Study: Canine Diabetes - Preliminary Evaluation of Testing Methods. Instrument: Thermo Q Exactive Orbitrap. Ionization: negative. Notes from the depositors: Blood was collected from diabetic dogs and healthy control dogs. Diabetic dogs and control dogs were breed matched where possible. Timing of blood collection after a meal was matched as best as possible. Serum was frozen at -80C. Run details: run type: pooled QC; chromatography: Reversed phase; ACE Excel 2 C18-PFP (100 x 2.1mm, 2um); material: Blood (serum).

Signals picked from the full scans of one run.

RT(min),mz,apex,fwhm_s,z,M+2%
1.24,163.0611,1.0e5,1,-,-
1.24,147.0298,3.2e5,6,-,-
1.24,169.0618,1.7e5,2,-,-
1.24,209.0665,1.6e5,13,-,-
1.24,113.9889,1.3e5,3,-,-
1.24,131.0349,1.1e5,4,-,-
1.24,93.0075,1.0e5,33,-,-
1.25,187.1086,3.6e5,2,-,-
1.25,306.9611,1.2e5,6,-,-
1.25,404.0639,9.4e4,4,-,-
1.25,165.0226,9.3e4,2,-,-
1.25,174.0407,1.3e5,3,-,-
1.26,354.0136,1.1e5,7,-,-
1.26,425.0401,1.4e5,6,-,-
1.26,337.0098,1.3e5,8,-,-
1.27,231.0680,1.4e5,2,-,-
1.27,218.9821,4.2e5,8,1,-
1.27,91.0281,3.2e5,2,-,-
1.28,353.0104,5.6e5,9,-,-
1.28,277.0674,1.0e5,2,-,-
1.28,146.0281,4.3e5,4,-,-
1.28,336.0076,6.6e5,10,-,-
1.28,254.9815,6.6e5,4,-,-
1.28,88.0037,3.1e5,31,-,-
1.28,206.0668,1.5e5,2,-,-
1.29,92.0066,2.1e5,5,-,-
1.29,118.0145,1.4e5,33,-,-
1.29,222.9356,1.0e5,30,-,-
1.31,146.0459,3.1e5,3,1,-
1.31,370.0071,1.5e5,10,-,-
1.31,298.9166,2.4e5,30,1,5
1.34,98.0244,1.1e5,29,-,-
1.34,245.0777,3.1e5,3,-,-
1.34,335.0731,2.2e5,3,1,-
1.35,111.0199,6.1e5,3,1,-
1.35,144.0302,1.5e5,5,-,-
1.36,281.0543,2.4e5,4,1,-
1.36,367.0097,9.9e4,8,-,-
1.37,146.9466,1.5e5,30,-,-
1.38,175.0722,1.2e5,3,-,-
1.39,216.0310,2.8e5,3,-,-
1.39,278.0013,1.3e5,3,1,-
1.39,132.9950,1.1e5,29,-,-
1.39,221.9406,1.1e5,15,-,-
1.40,322.8977,1.5e5,31,-,-
1.40,92.0066,2.0e5,3,-,-
1.40,100.9878,1.8e5,7,-,-
1.40,153.0304,1.0e5,4,-,-
1.42,311.0495,1.3e5,3,1,-
1.42,174.0406,3.5e5,4,1,-
1.44,312.9423,2.0e5,30,-,-
1.46,88.9668,1.4e5,3,-,-
1.47,418.9028,1.3e5,29,-,-
1.48,92.0066,1.9e5,2,-,-
1.48,180.9733,1.4e5,29,-,-
1.48,100.9879,1.2e5,3,-,-
1.48,242.9433,1.1e5,27,-,-
1.49,218.9457,3.7e5,28,-,-
1.50,119.0349,2.3e5,4,1,-
1.50,228.9599,2.5e5,32,-,-
1.50,185.0566,4.9e5,3,1,-
1.51,92.0066,2.0e5,2,-,-
1.51,100.9879,1.1e5,2,-,-
1.52,184.0978,1.7e5,3,1,-
1.53,100.9878,1.2e5,1,-,-
1.53,190.9283,2.5e5,29,1,-
1.53,164.9271,1.7e5,28,-,-
1.53,186.9647,1.8e5,32,-,-
1.54,89.0097,2.3e5,16,-,-
1.54,188.9128,2.0e5,29,-,-
1.54,262.9355,3.2e5,29,-,-
1.55,346.0555,1.3e5,3,1,-
1.55,102.9566,1.7e5,28,-,-
1.56,100.9879,1.4e5,4,-,-
1.57,167.0461,1.7e5,3,1,-
1.58,123.0564,2.2e5,3,-,-
1.58,92.0066,2.1e5,16,-,-
1.58,173.0566,1.3e5,4,-,-
1.58,204.9795,1.2e5,29,-,-
1.58,96.9692,4.6e5,31,-,-
1.59,160.8420,4.6e5,26,-,-
1.59,162.8390,4.2e5,26,-,-
1.59,88.9652,2.3e5,16,-,-
1.59,164.8360,1.3e5,26,-,-
1.60,232.9025,2.2e5,32,-,-
1.60,240.9964,1.7e5,5,1,-
1.61,197.0066,3.5e5,5,1,-
1.62,197.8078,1.1e5,11,-,-
1.62,195.8109,9.4e4,6,-,-
1.63,85.0290,1.3e5,5,-,-
1.63,219.9920,1.6e5,3,-,-
1.63,198.9362,1.2e5,27,-,-
1.63,216.9300,1.1e5,30,-,-
1.63,258.9771,1.1e5,5,1,-
1.65,131.0349,1.1e5,4,-,-
1.65,267.1097,1.1e5,3,1,-
1.66,116.0352,3.8e5,4,1,-
1.67,89.0098,2.4e5,8,-,-
1.68,201.9686,1.2e5,31,-,-
1.68,152.9784,9.2e4,29,-,-
1.69,88.9660,2.2e5,2,-,-
1.69,172.9404,1.9e5,29,-,-
1.71,84.9903,1.6e5,28,-,-
1.71,156.9753,6.1e5,29,-,-
1.72,160.0614,7.7e5,4,1,-
1.72,100.9878,1.4e5,8,-,-
1.73,103.0399,9.2e4,3,-,-
1.73,208.9374,1.9e5,24,-,-
1.73,115.0036,9.3e4,7,-,-
1.74,89.0100,2.2e5,5,-,-
1.75,257.9934,1.3e5,2,-,-
1.75,240.0124,2.6e5,2,-,-
1.75,254.9812,1.7e5,7,1,-
1.75,196.0225,5.0e5,3,-,-
1.75,253.0926,2.5e5,3,1,-
1.75,340.9685,1.3e5,3,-,-
1.76,318.0451,4.9e5,5,1,-
1.76,164.0120,1.1e5,4,-,-
1.76,390.9749,9.2e4,3,-,-
1.77,129.0324,9.9e4,5,-,-
1.77,384.9582,5.4e5,6,1,-
1.77,478.9644,1.3e5,2,-,-
1.77,380.0165,1.3e5,3,-,-
1.77,358.0338,4.7e5,4,-,-
1.77,462.9917,4.1e5,4,1,-
1.77,547.0422,2.4e5,4,-,-
1.77,447.0282,1.8e5,4,-,-
1.78,556.9959,1.8e5,3,-,-
1.78,615.0537,1.3e5,4,-,-
1.78,230.0249,1.2e5,3,-,-
1.78,287.0269,1.1e5,4,-,-
1.78,503.0776,6.2e5,2,1,-
1.78,268.0326,2.0e5,5,-,-
1.78,502.0390,1.3e5,4,-,-
1.78,81.0085,1.1e5,2,-,-
1.79,124.0146,6.5e5,4,-,-
1.79,541.0248,3.5e5,3,1,-
1.79,525.0596,3.2e5,3,1,-
1.79,185.0319,2.0e5,3,-,-
1.79,166.7932,1.0e5,2,-,-
1.79,123.0073,9.2e4,1,-,-
1.79,189.0027,4.9e5,5,-,-
1.79,397.0495,4.3e5,2,1,-
1.79,671.1058,3.5e5,2,1,-
1.79,165.0051,2.2e5,3,-,-
1.79,126.0196,2.0e5,5,-,-
1.79,300.9812,1.7e5,5,-,-
1.79,142.0257,1.6e5,2,-,-
1.79,184.0239,1.5e5,3,-,-
1.79,693.0880,1.5e5,3,-,-
1.79,89.0091,1.4e5,2,-,-
1.79,96.0197,1.1e5,2,-,-
1.79,858.1060,1.1e5,2,2,-
1.79,183.0154,2.8e5,4,-,-
1.79,172.0246,2.6e5,4,-,-
1.79,130.0391,2.3e5,5,-,-
1.79,356.0223,1.9e5,3,-,-
1.79,433.0196,1.2e5,3,-,-
1.79,141.0181,1.0e5,2,-,-
1.79,359.0350,9.6e4,2,-,-
1.80,285.0110,7.2e5,5,-,-
1.80,303.0218,6.0e5,5,-,-
1.80,167.2457,1.2e5,2,-,-
1.80,202.9977,1.4e5,5,-,-
1.80,81.0085,1.1e5,1,-,-
1.80,127.9969,9.9e4,2,-,-
1.81,286.9700,3.7e5,6,-,-
1.81,419.0008,2.3e5,5,-,-
1.81,82.9714,1.2e5,14,-,-
1.82,400.9299,9.2e4,2,-,-
1.82,340.9683,1.6e5,3,-,-
1.82,235.0084,6.1e5,7,1,-
1.82,224.9799,1.6e5,4,-,-
1.83,296.9789,2.9e5,4,-,-
1.83,92.0066,1.8e5,3,-,-
1.83,292.0770,1.1e5,2,-,-
1.83,202.9413,2.1e5,280,-,-
1.83,257.9934,1.1e5,3,-,-
1.86,92.0066,2.0e5,3,-,-
1.86,100.9878,1.3e5,10,-,-
1.86,208.9373,2.6e5,18,-,-
1.87,130.0509,5.2e5,6,1,-
1.87,197.0397,6.2e5,4,-,-
1.87,302.9967,3.2e5,5,-,-
1.87,111.0086,2.8e5,5,-,-
1.89,164.9473,1.3e5,15,-,-
1.90,145.0618,1.1e5,3,-,-
1.90,89.0096,2.3e5,6,-,-
1.90,118.9420,1.2e5,16,-,-
1.92,92.0066,2.0e5,5,-,-
1.92,151.0070,1.1e5,3,-,-
1.93,103.0146,1.0e5,16,-,-
1.94,298.9166,2.0e5,19,1,-
1.95,98.9555,1.2e5,17,-,-
1.95,173.0930,1.3e5,3,-,-
1.95,137.0355,9.3e4,3,-,-
1.95,116.0352,1.6e5,4,-,-
1.95,173.0454,9.5e4,6,-,-
1.96,232.9744,1.6e5,21,-,-
1.97,221.0542,2.9e5,3,1,-
